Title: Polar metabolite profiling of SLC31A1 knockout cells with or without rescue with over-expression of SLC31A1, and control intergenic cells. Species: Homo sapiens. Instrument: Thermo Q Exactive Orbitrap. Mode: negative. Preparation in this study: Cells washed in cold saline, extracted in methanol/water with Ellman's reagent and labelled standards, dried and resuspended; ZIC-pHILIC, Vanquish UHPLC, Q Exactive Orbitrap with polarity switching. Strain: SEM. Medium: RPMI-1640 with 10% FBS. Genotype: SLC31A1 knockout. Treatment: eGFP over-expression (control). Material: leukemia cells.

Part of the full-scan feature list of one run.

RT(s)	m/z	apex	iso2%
533	234.062	3.2e6	-
533	391.033	3.0e6	-
533	439.149	2.7e6	-
533	372.023	2.3e6	-
533	220.046	1.9e6	-
533	379.069	1.7e6	-
533	394.992	1.6e6	-
533	237.062	1.6e6	-
533	168.024	1.5e6	-
533	275.093	1.5e6	-
533	360.971	1.5e6	-
533	218.067	1.4e6	-
533	162.041	1.4e6	-
533	394.987	1.1e6	-
533	111.009	1.1e6	-
533	304.060	1.1e6	-
533	134.900	1.1e6	-
533	170.833	1.1e6	-
533	378.971	1.0e6	-
533	162.070	1.0e6	-
533	234.922	1.0e6	-
533	74.025	9.7e5	-
533	237.125	9.6e5	-
533	183.007	9.2e5	-
533	201.017	8.8e5	-
533	127.004	8.6e5	-
533	383.047	8.6e5	-
533	329.153	8.5e5	-
533	288.053	8.4e5	-
533	263.987	7.7e5	-
533	120.977	7.4e5	-
533	390.982	7.3e5	-
533	139.051	7.3e5	-
533	170.057	7.0e5	-
533	305.052	6.4e5	-
533	309.916	5.9e5	-
533	257.059	5.7e5	-
533	141.019	5.5e5	-
533	390.037	5.3e5	-
533	359.975	5.3e5	-
533	281.997	5.1e5	-
533	275.054	5.0e5	-
533	303.036	5.0e5	-
533	132.030	4.9e5	-
533	264.073	4.8e5	-
533	293.997	4.7e5	-
533	100.926	4.7e5	-
533	283.023	4.7e5	-
533	254.078	4.6e5	-
533	140.035	4.3e5	-
533	378.073	4.1e5	-
533	323.062	4.1e5	-
533	274.057	4.0e5	-
533	465.949	4.0e5	-
533	438.949	3.7e5	-
533	373.082	3.6e5	-
533	308.990	3.6e5	-
533	341.964	3.5e5	-
533	328.115	3.3e5	-
533	252.073	3.3e5	-
533	344.076	3.2e5	-
533	422.004	3.0e5	-
533	316.013	3.0e5	-
534	293.176	2.7e6	-
534	342.961	1.5e6	-
534	586.993	1.1e6	-
534	246.062	7.1e5	-
534	349.059	6.9e5	-
534	262.074	6.8e5	-
534	523.099	3.7e5	-
535	346.992	3.0e6	-
535	190.040	2.0e6	-
535	299.025	1.4e6	-
535	345.995	1.4e6	-
535	155.866	1.3e6	-
535	165.031	1.2e6	-
535	282.994	1.2e6	-
535	222.062	1.1e6	-
535	270.014	1.1e6	-
535	313.062	1.0e6	-
535	169.025	1.0e6	-
535	223.046	9.6e5	-
535	360.026	9.5e5	-
535	303.017	8.9e5	-
535	277.944	8.3e5	-
535	142.999	7.7e5	-
535	127.999	7.5e5	-
535	142.015	7.3e5	-
535	168.836	7.2e5	-
535	304.036	7.1e5	-
535	332.031	7.0e5	-
535	365.994	6.8e5	-
535	214.997	6.4e5	-
535	165.097	6.0e5	-
535	232.046	5.7e5	-
535	297.095	5.4e5	-
535	220.993	5.0e5	-
535	306.064	4.9e5	-
535	321.081	4.8e5	-
535	290.021	4.8e5	-
535	293.052	4.7e5	-
535	114.020	4.3e5	-
535	413.077	3.9e5	-
535	339.002	3.7e5	-
535	261.996	3.7e5	-
535	322.864	3.4e5	-
535	298.029	3.4e5	-
535	556.982	3.0e5	-
535	306.035	3.0e5	-
535	321.063	3.0e5	-
536	361.023	2.4e6	-
536	333.028	2.2e6	-
536	292.085	2.0e6	-
536	378.037	1.4e6	-
536	291.017	1.2e6	-
536	352.093	1.1e6	-
536	331.012	6.2e5	-
536	321.028	5.6e5	-
536	263.022	4.9e5	-
536	199.036	3.4e6	-
536	138.014	3.2e6	-
536	279.053	3.1e6	-
536	349.022	2.7e6	-
536	323.043	2.5e6	-
536	306.052	2.1e6	-
536	443.048	1.8e6	-
536	160.842	1.8e6	-
536	350.041	1.7e6	-
536	367.069	1.6e6	-
536	137.007	1.4e6	-
536	395.063	1.3e6	-
536	134.890	1.2e6	-
536	134.889	1.2e6	-
536	279.016	1.2e6	-
536	263.058	1.1e6	-
536	196.025	1.1e6	-
536	84.009	1.1e6	-
536	322.047	1.0e6	-
536	139.022	1.0e6	-
536	325.059	9.1e5	-
536	336.073	8.8e5	-
536	359.047	8.4e5	-
536	371.046	7.9e5	-
536	448.020	7.6e5	-
536	366.037	7.2e5	-
536	348.026	7.1e5	-
536	405.096	7.0e5	-
536	359.997	6.7e5	-
536	230.067	6.2e5	-
536	357.068	6.0e5	-
536	278.057	5.9e5	-
536	169.012	5.6e5	-
536	275.041	5.4e5	-
536	286.051	5.4e5	-
536	233.048	5.2e5	-
536	295.048	5.2e5	-
536	382.993	5.0e5	-
536	457.028	4.4e5	-
536	293.068	4.2e5	-
536	130.957	4.0e5	-
536	420.025	4.0e5	-
536	134.853	3.9e5	-
536	366.073	3.8e5	-
536	339.040	3.5e5	-
536	411.096	3.4e5	-
536	223.078	3.3e5	-
536	351.979	3.2e5	-
536	352.068	3.0e5	-
537	367.033	2.8e6	11
537	383.064	1.7e6	-
537	264.041	1.6e6	-
537	341.037	1.0e6	-
537	442.052	8.9e5	-
537	327.058	8.6e5	-
537	393.080	3.1e5	-
538	418.009	3.0e6	-
538	422.040	2.2e6	-
538	162.839	1.8e6	-
538	512.992	1.8e6	-
538	138.890	1.7e6	-
538	291.053	1.1e6	-
538	342.082	6.4e5	-
538	345.068	5.6e5	-
538	293.033	4.6e5	-
538	245.015	4.4e5	-
538	323.026	4.3e5	-
538	382.068	4.2e5	-
538	283.051	4.1e5	-
538	377.053	3.8e5	-
538	399.096	3.8e5	-
538	394.081	3.7e5	-
538	273.041	3.5e5	-
538	254.970	3.4e5	-
539	664.119	1.6e6	5
539	195.811	3.2e6	-
539	165.049	1.6e6	-
539	339.096	1.4e6	-
539	222.999	1.2e6	-
539	274.038	1.0e6	-
539	422.144	7.8e5	-
